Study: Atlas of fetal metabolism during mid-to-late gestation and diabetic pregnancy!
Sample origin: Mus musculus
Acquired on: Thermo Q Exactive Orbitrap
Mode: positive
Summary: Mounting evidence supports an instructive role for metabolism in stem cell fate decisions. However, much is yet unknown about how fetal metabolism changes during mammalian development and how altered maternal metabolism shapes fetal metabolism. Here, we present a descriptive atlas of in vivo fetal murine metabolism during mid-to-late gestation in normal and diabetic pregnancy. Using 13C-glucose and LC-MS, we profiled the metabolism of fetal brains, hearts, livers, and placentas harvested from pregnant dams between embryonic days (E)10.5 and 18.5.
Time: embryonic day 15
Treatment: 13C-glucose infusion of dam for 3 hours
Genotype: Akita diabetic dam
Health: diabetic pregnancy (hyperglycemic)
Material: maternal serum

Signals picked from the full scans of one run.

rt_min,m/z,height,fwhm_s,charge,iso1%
0.18,167.1536,2.7e4,27,-,-
0.30,359.1204,5.2e3,62,-,-
0.41,161.1166,4.5e3,31,-,-
0.47,538.0099,5.2e3,31,-,-
0.52,313.9818,5.5e3,62,-,-
0.52,244.2259,5.4e3,48,-,-
0.52,251.1264,4.2e3,38,-,-
0.52,149.0592,4.2e3,44,-,-
0.58,460.0328,5.5e3,58,-,-
0.64,283.1016,4.9e3,51,-,-
0.64,211.1431,4.7e3,51,-,-
0.69,212.1302,4.9e4,58,-,-
0.76,234.1141,5.5e3,62,-,-
0.81,142.9475,4.3e3,31,-,-
0.87,229.1984,5.1e3,27,-,-
0.87,227.1628,4.5e3,21,-,-
0.87,295.9712,4.1e3,28,-,-
0.93,212.0135,4.8e4,17,-,-
0.93,212.0523,1.4e4,24,-,-
0.93,229.1258,5.0e3,34,-,-
0.93,150.0755,4.8e3,48,-,-
0.93,236.0804,4.6e3,41,-,-
0.93,166.0492,4.3e3,20,-,-
0.93,468.3870,4.3e3,24,-,-
0.99,212.1380,1.1e4,44,-,-
0.99,171.1194,7.6e3,17,-,-
0.99,243.1366,6.2e3,48,-,-
0.99,233.9804,5.3e3,20,-,-
0.99,76.0397,5.0e3,65,-,-
0.99,118.0519,4.6e3,20,-,-
0.99,104.0742,4.6e3,24,-,-
0.99,143.0697,4.3e3,20,-,-
0.99,210.1847,4.1e3,38,-,-
0.99,175.1183,3.9e3,24,-,-
1.04,212.1047,4.1e4,24,-,-
1.04,342.2005,1.9e4,48,-,-
1.04,212.1167,1.5e4,34,-,-
1.04,234.0372,6.3e3,65,-,-
1.04,173.1278,5.8e3,55,-,-
1.04,207.1330,5.7e3,31,-,-
1.04,424.1836,5.6e3,58,-,-
1.04,335.1559,5.5e3,65,-,-
1.04,204.1588,5.4e3,44,-,-
1.04,155.1172,5.4e3,51,-,-
1.04,422.1820,5.0e3,41,-,-
1.04,213.0642,5.0e3,31,-,-
1.04,129.0655,4.8e3,34,-,-
1.04,300.9267,4.5e3,41,-,-
1.10,212.1748,5.9e4,17,-,-
1.10,212.0105,4.9e4,20,-,-
1.10,212.0688,8.3e3,20,-,-
1.10,262.1226,6.2e3,55,-,-
1.10,433.0402,5.9e3,55,-,-
1.10,231.0496,4.6e3,41,-,-
1.10,179.1060,4.6e3,55,-,-
1.15,186.1061,4.7e3,31,-,-
1.15,111.0803,4.4e3,13,-,-
1.27,212.0586,5.1e4,44,-,-
1.47,84.3959,3.7e5,19,-,-
1.47,85.5070,3.6e5,17,-,-
1.47,92.7323,3.2e5,25,-,-
1.51,742.5493,3.5e5,25,-,-
1.51,427.5972,3.2e5,14,-,-
1.51,724.9634,3.2e5,22,-,-
1.51,438.3771,3.0e5,25,-,-
1.56,323.3042,3.7e5,36,-,-
1.56,540.5493,3.3e5,25,-,-
1.56,107.0854,2.5e5,16,-,-
1.56,394.3510,2.5e5,14,-,-
1.61,577.5659,3.6e5,16,-,-
1.61,81.0691,3.6e5,14,-,-
1.61,141.1363,3.3e5,30,-,-
1.61,403.9916,3.3e5,22,-,-
1.61,419.7729,3.3e5,16,-,-
1.61,474.2312,3.2e5,14,-,-
1.61,149.1319,3.1e5,36,-,-
1.61,296.2937,3.1e5,36,-,-
1.61,703.5722,3.1e5,33,-,-
1.61,70.8197,3.0e5,28,-,-
1.61,343.1973,2.9e5,19,-,-
1.61,404.4224,2.8e5,14,-,-
1.61,97.1002,2.5e5,30,-,-
1.65,163.1473,2.8e5,22,-,-
1.65,297.3452,2.6e5,17,-,-
1.70,479.4542,3.4e5,11,-,-
1.70,140.3816,2.6e5,22,-,-
1.74,309.2251,3.6e5,14,-,-
1.74,228.1586,3.6e5,28,-,-
1.74,181.1216,3.5e5,22,-,-
1.74,121.1009,3.4e5,28,-,-
1.74,281.1383,3.1e5,25,-,-
1.74,416.2027,2.5e5,17,-,-
1.74,424.3405,2.5e5,14,-,-
1.79,432.2787,3.6e5,14,-,-
1.79,172.1689,3.6e5,28,-,-
1.79,266.1586,3.6e5,22,-,-
1.79,128.1066,3.4e5,33,-,-
1.79,223.1142,2.6e5,11,-,-
1.79,169.1217,2.3e5,17,-,-
1.84,141.0905,3.4e5,28,-,-
